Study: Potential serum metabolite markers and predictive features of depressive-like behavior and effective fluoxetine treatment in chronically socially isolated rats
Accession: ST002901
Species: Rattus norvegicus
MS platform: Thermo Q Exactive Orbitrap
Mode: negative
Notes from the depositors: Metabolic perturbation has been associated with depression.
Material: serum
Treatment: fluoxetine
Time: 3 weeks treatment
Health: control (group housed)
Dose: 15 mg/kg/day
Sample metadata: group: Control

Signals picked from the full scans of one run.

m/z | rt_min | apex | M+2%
89.0221 | 0.38 | 3.6e4 | -
86.0002 | 0.44 | 2.4e5 | -
89.0229 | 0.56 | 3.5e4 | -
89.0281 | 0.56 | 3.1e4 | -
89.0027 | 0.56 | 9.2e3 | -
91.0044 | 0.68 | 3.0e5 | -
110.9771 | 0.91 | 3.2e5 | -
397.2253 | 0.91 | 2.1e5 | -
141.0169 | 0.91 | 1.2e5 | -
96.9595 | 0.91 | 1.8e4 | -
162.9835 | 0.97 | 5.3e5 | -
283.1551 | 0.97 | 4.3e5 | -
211.1346 | 0.97 | 3.6e5 | -
349.2019 | 0.97 | 2.5e5 | -
157.0881 | 0.97 | 2.5e5 | -
79.9566 | 0.97 | 2.3e5 | -
121.0108 | 0.97 | 2.2e5 | -
183.1034 | 0.97 | 2.1e5 | -
337.2386 | 0.97 | 2.0e5 | -
365.2346 | 0.97 | 1.5e5 | -
155.0727 | 0.97 | 1.1e5 | -
169.1607 | 0.97 | 8.9e4 | -
751.5520 | 0.97 | 7.4e4 | -
207.1033 | 0.97 | 4.4e4 | -
132.8691 | 1.02 | 4.9e5 | -
231.9320 | 1.02 | 4.1e5 | -
435.2750 | 1.02 | 3.9e5 | -
137.0984 | 1.02 | 3.3e5 | -
86.0001 | 1.02 | 3.2e5 | -
92.0352 | 1.02 | 3.1e5 | -
134.8664 | 1.02 | 2.9e5 | -
145.0882 | 1.02 | 2.1e5 | -
171.1036 | 1.02 | 1.9e5 | -
145.0520 | 1.02 | 1.5e5 | -
136.8644 | 1.02 | 1.4e5 | -
477.3231 | 1.02 | 1.1e5 | -
213.1138 | 1.02 | 9.7e4 | -
251.1295 | 1.02 | 8.8e4 | -
167.0723 | 1.02 | 7.9e4 | -
61.9864 | 1.02 | 7.3e4 | -
198.0237 | 1.02 | 5.7e4 | -
162.8402 | 1.07 | 4.5e5 | -
126.9372 | 1.07 | 3.9e5 | -
66.0097 | 1.07 | 3.6e5 | -
116.9085 | 1.07 | 3.6e5 | -
118.9054 | 1.07 | 3.5e5 | -
885.5504 | 1.07 | 3.3e5 | -
90.0284 | 1.07 | 2.5e5 | -
128.9343 | 1.07 | 2.4e5 | -
96.0099 | 1.07 | 2.2e5 | -
116.9299 | 1.07 | 1.9e5 | -
135.9722 | 1.07 | 1.5e5 | -
75.0089 | 1.07 | 1.4e5 | -
120.9026 | 1.07 | 1.1e5 | -
162.8951 | 1.07 | 6.3e4 | -
134.8960 | 1.13 | 4.3e5 | -
342.1711 | 1.13 | 8.5e4 | -
166.0155 | 1.13 | 6.9e4 | -
204.1246 | 1.13 | 2.0e4 | -
138.0209 | 1.19 | 4.0e5 | -
121.0309 | 1.19 | 2.0e5 | -
172.0414 | 1.19 | 8.2e4 | -
146.9671 | 1.19 | 7.2e4 | -
281.0989 | 1.19 | 6.2e4 | -
412.1977 | 1.19 | 3.6e4 | -
398.2186 | 1.25 | 3.1e5 | -
185.0828 | 1.25 | 3.0e5 | -
371.1995 | 1.25 | 2.9e5 | -
201.0573 | 1.25 | 1.4e5 | -
243.1603 | 1.25 | 8.8e4 | -
485.2822 | 1.25 | 7.2e4 | -
261.0439 | 1.25 | 2.9e4 | -
290.1069 | 1.25 | 1.5e4 | -
159.1037 | 1.31 | 5.7e5 | -
195.0305 | 1.31 | 2.6e5 | -
451.2700 | 1.31 | 2.4e5 | -
327.2177 | 1.31 | 2.3e5 | -
468.2602 | 1.31 | 2.3e5 | -
179.0723 | 1.31 | 1.5e5 | -
227.1296 | 1.31 | 1.2e5 | -
299.2589 | 1.31 | 1.1e5 | -
237.1135 | 1.31 | 9.2e4 | -
253.1445 | 1.31 | 6.6e4 | -
269.2121 | 1.31 | 5.3e4 | -
239.1297 | 1.31 | 4.2e4 | -
62.9853 | 1.31 | 1.6e4 | -
271.2277 | 1.36 | 5.0e5 | -
103.0408 | 1.36 | 3.8e5 | -
201.1140 | 1.36 | 3.7e5 | -
329.2334 | 1.36 | 3.1e5 | -
143.0725 | 1.36 | 2.9e5 | -
145.0882 | 1.36 | 2.8e5 | -
199.1347 | 1.36 | 2.6e5 | -
514.2842 | 1.36 | 2.5e5 | -
375.2177 | 1.36 | 2.5e5 | -
301.2018 | 1.36 | 2.0e5 | -
414.2135 | 1.36 | 2.0e5 | -
60.2458 | 1.36 | 1.9e5 | -
225.1139 | 1.36 | 1.7e5 | -
251.0927 | 1.36 | 1.7e5 | -
125.9302 | 1.36 | 1.6e5 | -
183.1034 | 1.36 | 1.4e5 | -
430.2082 | 1.36 | 1.4e5 | -
377.2337 | 1.36 | 1.2e5 | -
199.0984 | 1.36 | 1.2e5 | -
283.1550 | 1.36 | 1.1e5 | -
405.2644 | 1.36 | 1.0e5 | -
315.1965 | 1.36 | 9.2e4 | -
383.2081 | 1.36 | 8.1e4 | -
213.1136 | 1.36 | 6.7e4 | -
349.2019 | 1.36 | 6.4e4 | -
194.0830 | 1.36 | 6.1e4 | -
365.1971 | 1.36 | 6.1e4 | -
299.1862 | 1.36 | 4.6e4 | -
63.9925 | 1.36 | 3.7e4 | -
367.2126 | 1.42 | 4.9e5 | -
135.0464 | 1.42 | 3.2e5 | -
83.0255 | 1.42 | 2.1e5 | -
147.0463 | 1.42 | 1.8e5 | -
240.9958 | 1.42 | 1.5e5 | -
369.2280 | 1.42 | 1.3e5 | -
130.0885 | 1.42 | 1.1e5 | -
197.0824 | 1.42 | 8.0e4 | -
134.0009 | 1.42 | 5.0e4 | -
403.1890 | 1.42 | 4.6e4 | -
241.1451 | 1.42 | 4.5e4 | -
447.3135 | 1.42 | 4.1e4 | -
134.8663 | 1.48 | 2.1e5 | -
136.8642 | 1.48 | 7.6e4 | -
121.0308 | 1.53 | 4.2e5 | -
119.0514 | 1.53 | 3.4e5 | -
73.0296 | 1.53 | 1.7e5 | -
171.0672 | 1.53 | 1.6e5 | -
115.9220 | 1.53 | 1.0e5 | -
135.0311 | 1.58 | 4.9e5 | -
120.9024 | 1.58 | 3.4e5 | -
156.0677 | 1.58 | 3.0e5 | -
92.0335 | 1.58 | 2.8e5 | -
160.8979 | 1.58 | 2.5e5 | -
128.0366 | 1.58 | 2.5e5 | -
143.0360 | 1.58 | 2.4e5 | -
162.8950 | 1.58 | 2.1e5 | -
144.0466 | 1.58 | 1.9e5 | -
157.0516 | 1.58 | 1.8e5 | -
163.0411 | 1.58 | 1.6e5 | -
217.1086 | 1.58 | 1.4e5 | -
241.1085 | 1.58 | 1.4e5 | -
275.0229 | 1.58 | 1.2e5 | -
197.8086 | 1.64 | 1.2e5 | -
113.0257 | 1.64 | 8.6e4 | -
84.9911 | 1.64 | 6.0e4 | -
245.0486 | 1.69 | 3.8e5 | -
230.1036 | 1.69 | 3.4e5 | -
134.8959 | 1.69 | 3.1e5 | -
85.0299 | 1.69 | 1.7e5 | -
136.8929 | 1.69 | 9.9e4 | -
160.0624 | 1.75 | 3.9e5 | -
324.0006 | 1.75 | 2.6e5 | -
188.9504 | 1.75 | 2.1e5 | -
429.1950 | 1.75 | 2.0e5 | -
142.0520 | 1.75 | 1.6e5 | -
267.1084 | 1.75 | 6.0e4 | -
265.0749 | 1.80 | 3.2e5 | -
389.0909 | 1.80 | 2.8e5 | -
293.1063 | 1.80 | 2.5e5 | -
100.9346 | 1.80 | 1.8e5 | -
337.0387 | 1.80 | 1.3e5 | -
471.2415 | 1.80 | 1.1e5 | -
101.0254 | 1.80 | 1.1e5 | -
407.2043 | 1.80 | 8.5e4 | -
303.0821 | 1.80 | 6.2e4 | -
250.1118 | 1.86 | 3.0e5 | -
262.0753 | 1.86 | 2.2e5 | -
216.0880 | 1.86 | 1.6e5 | -
255.9922 | 1.86 | 7.7e4 | -
230.0130 | 1.91 | 3.1e5 | -
525.2813 | 1.91 | 2.8e5 | -
161.0466 | 1.91 | 2.5e5 | -
174.0780 | 1.91 | 1.1e5 | -
138.0320 | 1.91 | 4.3e4 | -
373.1322 | 1.97 | 3.0e5 | -
319.1396 | 1.97 | 2.9e5 | -
192.9817 | 1.97 | 2.6e5 | -
231.0334 | 1.97 | 2.6e5 | -
115.0049 | 1.97 | 2.3e5 | -
203.0026 | 1.97 | 8.8e4 | -
258.0442 | 1.97 | 6.8e4 | -
429.2121 | 1.97 | 6.4e4 | -
276.0181 | 1.97 | 5.8e4 | -
209.0461 | 1.97 | 4.7e4 | -
293.0157 | 1.97 | 3.3e4 | -
289.0382 | 1.97 | 3.0e4 | -
99.0097 | 2.02 | 4.6e5 | -
74.0330 | 2.02 | 3.4e5 | -
177.0235 | 2.02 | 3.0e5 | -
152.9874 | 2.02 | 2.7e5 | -
243.0333 | 2.02 | 2.3e5 | -
191.9980 | 2.02 | 2.0e5 | -
387.1846 | 2.02 | 1.8e5 | -
80.9656 | 2.02 | 1.3e5 | -
